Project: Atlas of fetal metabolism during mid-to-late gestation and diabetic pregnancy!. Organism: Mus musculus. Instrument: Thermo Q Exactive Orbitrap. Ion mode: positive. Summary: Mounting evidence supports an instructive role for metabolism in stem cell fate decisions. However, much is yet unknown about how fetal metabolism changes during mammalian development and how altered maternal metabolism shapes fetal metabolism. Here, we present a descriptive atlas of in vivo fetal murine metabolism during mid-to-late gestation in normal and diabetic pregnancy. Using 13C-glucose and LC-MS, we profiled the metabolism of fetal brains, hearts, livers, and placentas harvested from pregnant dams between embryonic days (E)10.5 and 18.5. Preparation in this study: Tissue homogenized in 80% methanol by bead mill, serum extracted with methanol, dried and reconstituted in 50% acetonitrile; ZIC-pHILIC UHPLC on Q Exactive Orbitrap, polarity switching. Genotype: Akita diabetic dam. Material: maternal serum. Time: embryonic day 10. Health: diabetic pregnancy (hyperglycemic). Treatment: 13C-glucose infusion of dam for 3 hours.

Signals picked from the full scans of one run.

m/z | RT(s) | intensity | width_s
139.075 | 703 | 3.8e3 | 50
212.033 | 703 | 3.7e3 | 18
122.006 | 707 | 4.7e4 | 47
163.032 | 707 | 2.1e4 | 43
197.016 | 707 | 1.3e4 | 50
137.984 | 707 | 1.0e4 | 46
198.001 | 707 | 7.3e3 | 53
221.023 | 707 | 6.6e3 | 40
304.991 | 707 | 6.1e3 | 18
396.915 | 707 | 5.7e3 | 25
284.294 | 707 | 4.1e3 | 54
291.068 | 707 | 3.7e3 | 40
124.044 | 710 | 7.5e3 | 81
284.196 | 714 | 5.1e4 | 32
249.067 | 714 | 3.0e4 | 18
289.040 | 714 | 2.2e4 | 18
231.069 | 714 | 2.0e4 | 42
251.159 | 714 | 1.4e4 | 18
428.274 | 714 | 1.4e4 | 28
266.078 | 714 | 1.3e4 | 31
137.071 | 717 | 2.8e5 | 28
84.081 | 717 | 7.7e4 | 14
377.161 | 717 | 1.7e4 | 24
148.095 | 717 | 1.6e4 | 31
363.045 | 717 | 1.4e4 | 34
257.152 | 721 | 2.0e5 | 25
147.161 | 721 | 1.8e5 | 35
251.134 | 721 | 1.3e5 | 34
147.098 | 721 | 7.7e4 | 21
147.124 | 721 | 7.3e4 | 18
246.180 | 721 | 5.3e4 | 21
267.070 | 721 | 4.8e4 | 31
226.086 | 721 | 2.9e4 | 34
435.145 | 721 | 2.4e4 | 24
388.188 | 721 | 1.8e4 | 27
361.108 | 721 | 1.8e4 | 31
413.176 | 721 | 1.8e4 | 14
285.068 | 721 | 1.6e4 | 31
399.156 | 721 | 1.5e4 | 24
434.333 | 721 | 1.5e4 | 390
345.048 | 721 | 1.3e4 | 31
353.145 | 721 | 1.2e4 | 21
315.199 | 724 | 2.5e5 | 21
191.102 | 724 | 2.4e5 | 24
315.187 | 724 | 2.4e5 | 24
191.076 | 724 | 2.3e5 | 31
185.068 | 724 | 1.5e5 | 21
210.108 | 724 | 1.4e5 | 34
84.081 | 724 | 1.3e5 | 17
461.291 | 724 | 1.1e5 | 21
337.181 | 724 | 1.1e5 | 21
129.102 | 724 | 1.1e5 | 24
337.168 | 724 | 8.2e4 | 24
413.163 | 724 | 6.5e4 | 24
483.274 | 724 | 6.0e4 | 21
359.163 | 724 | 4.3e4 | 24
629.380 | 724 | 3.5e4 | 17
340.189 | 724 | 3.3e4 | 17
207.050 | 724 | 3.3e4 | 31
212.127 | 724 | 3.2e4 | 28
289.052 | 724 | 2.8e4 | 34
581.251 | 724 | 2.7e4 | 17
267.112 | 724 | 2.7e4 | 34
559.268 | 724 | 2.6e4 | 17
204.134 | 724 | 2.5e4 | 21
317.217 | 724 | 2.3e4 | 21
435.158 | 724 | 2.2e4 | 21
477.269 | 724 | 2.1e4 | 17
505.254 | 724 | 2.0e4 | 21
225.089 | 724 | 1.4e4 | 24
361.120 | 724 | 1.3e4 | 27
128.070 | 724 | 1.3e4 | 272
150.076 | 724 | 9.3e3 | 41
380.181 | 724 | 9.3e3 | 14
392.286 | 724 | 8.4e3 | 56
148.109 | 728 | 3.0e5 | 24
147.118 | 728 | 2.3e5 | 21
147.117 | 728 | 1.5e5 | 21
147.091 | 728 | 1.3e5 | 17
147.120 | 728 | 8.7e4 | 24
147.122 | 728 | 6.2e4 | 17
607.396 | 728 | 3.4e4 | 17
331.164 | 728 | 3.2e4 | 21
212.013 | 728 | 3.1e4 | 28
173.109 | 728 | 3.0e4 | 28
212.083 | 728 | 2.8e4 | 31
475.167 | 728 | 2.7e4 | 17
369.055 | 728 | 2.3e4 | 31
112.076 | 728 | 2.2e4 | 24
74.024 | 728 | 1.7e4 | 21
193.133 | 728 | 1.1e4 | 234
273.067 | 728 | 1.1e4 | 17
469.014 | 728 | 1.0e4 | 24
113.060 | 728 | 8.3e3 | 41
184.133 | 728 | 7.5e3 | 63
147.066 | 731 | 2.9e5 | 10
147.094 | 731 | 2.8e5 | 24
147.129 | 731 | 1.2e5 | 14
207.091 | 731 | 2.4e4 | 28
252.137 | 731 | 1.7e4 | 34
130.069 | 731 | 1.6e4 | 21
347.073 | 731 | 1.4e4 | 28
190.049 | 731 | 1.2e4 | 381
169.071 | 731 | 1.2e4 | 24
447.031 | 731 | 1.1e4 | 24
153.127 | 731 | 1.1e4 | 153
142.122 | 731 | 8.0e3 | 45
209.074 | 734 | 9.9e4 | 42
147.136 | 734 | 5.1e4 | 24
174.123 | 734 | 3.9e4 | 24
212.062 | 734 | 3.3e4 | 82
253.132 | 734 | 1.9e4 | 34
228.118 | 734 | 1.6e4 | 31
452.320 | 734 | 1.2e4 | 390
356.078 | 734 | 1.2e4 | 31
267.058 | 738 | 4.1e4 | 38
211.072 | 738 | 1.5e4 | 38
236.072 | 738 | 7.6e3 | 77
201.159 | 741 | 8.5e3 | 14
244.033 | 741 | 6.5e3 | 14
175.090 | 748 | 1.8e5 | 91
212.130 | 748 | 3.2e4 | 34
97.992 | 748 | 2.1e4 | 301
156.102 | 748 | 1.0e4 | 304
175.057 | 751 | 2.2e5 | 17
212.010 | 751 | 3.0e4 | 30
259.074 | 751 | 1.2e4 | 20
130.050 | 751 | 1.1e4 | 265
136.075 | 751 | 7.9e3 | 251
200.183 | 751 | 7.9e3 | 238
266.966 | 751 | 7.5e3 | 94
139.050 | 751 | 7.2e3 | 13
175.145 | 755 | 2.4e5 | 24
175.179 | 755 | 2.1e5 | 13
175.126 | 755 | 1.5e5 | 27
175.125 | 755 | 1.2e5 | 27
175.150 | 755 | 7.3e4 | 20
349.229 | 755 | 6.7e4 | 17
70.065 | 755 | 4.2e4 | 24
144.982 | 755 | 3.8e4 | 339
165.067 | 755 | 3.4e4 | 383
175.098 | 755 | 3.1e4 | 24
212.105 | 755 | 2.6e4 | 31
130.097 | 755 | 2.4e4 | 27
179.063 | 755 | 2.3e4 | 397
235.056 | 755 | 1.8e4 | 24
179.090 | 755 | 1.7e4 | 24
201.115 | 755 | 1.7e4 | 20
277.072 | 755 | 1.6e4 | 20
168.123 | 755 | 1.6e4 | 394
253.095 | 755 | 1.6e4 | 27
280.161 | 755 | 1.2e4 | 251
183.097 | 755 | 9.6e3 | 231
167.106 | 755 | 7.7e3 | 241
365.206 | 755 | 7.5e3 | 227
176.116 | 758 | 3.6e5 | 27
238.114 | 758 | 1.5e5 | 27
386.205 | 758 | 1.2e5 | 24
219.082 | 758 | 1.1e5 | 24
158.092 | 758 | 1.0e5 | 24
219.108 | 758 | 7.7e4 | 24
237.080 | 758 | 6.2e4 | 27
371.211 | 758 | 5.0e4 | 17
213.074 | 758 | 3.5e4 | 24
295.077 | 758 | 3.3e4 | 24
254.091 | 758 | 2.7e4 | 27
371.198 | 758 | 1.9e4 | 17
180.044 | 758 | 1.7e4 | 301
295.064 | 758 | 1.5e4 | 24
212.074 | 758 | 1.5e4 | 24
189.148 | 758 | 1.2e4 | 206
391.051 | 758 | 1.2e4 | 20
124.044 | 758 | 1.1e4 | 227
401.246 | 758 | 1.1e4 | 223
235.097 | 758 | 1.0e4 | 20
217.081 | 758 | 9.6e3 | 248
212.113 | 758 | 8.9e3 | 38
185.117 | 758 | 8.5e3 | 241
207.124 | 758 | 8.1e3 | 87
202.143 | 758 | 7.6e3 | 238
673.226 | 758 | 6.5e3 | 27
175.106 | 762 | 4.3e4 | 30
228.123 | 762 | 1.4e4 | 245
317.046 | 762 | 1.3e4 | 20
174.127 | 762 | 1.1e4 | 248
157.108 | 762 | 1.1e4 | 17
191.110 | 762 | 8.5e3 | 234
164.066 | 765 | 3.1e5 | 396
175.060 | 765 | 8.5e4 | 20
166.064 | 765 | 4.8e4 | 301
177.112 | 765 | 1.9e4 | 275
175.099 | 765 | 1.6e4 | 13
158.096 | 765 | 8.5e3 | 241
396.915 | 772 | 1.5e4 | 94
186.112 | 772 | 7.7e3 | 214
177.054 | 772 | 7.5e3 | 214
342.169 | 772 | 6.4e3 | 91
304.990 | 775 | 1.4e4 | 94
218.984 | 775 | 1.0e4 | 196
315.079 | 775 | 7.0e3 | 39
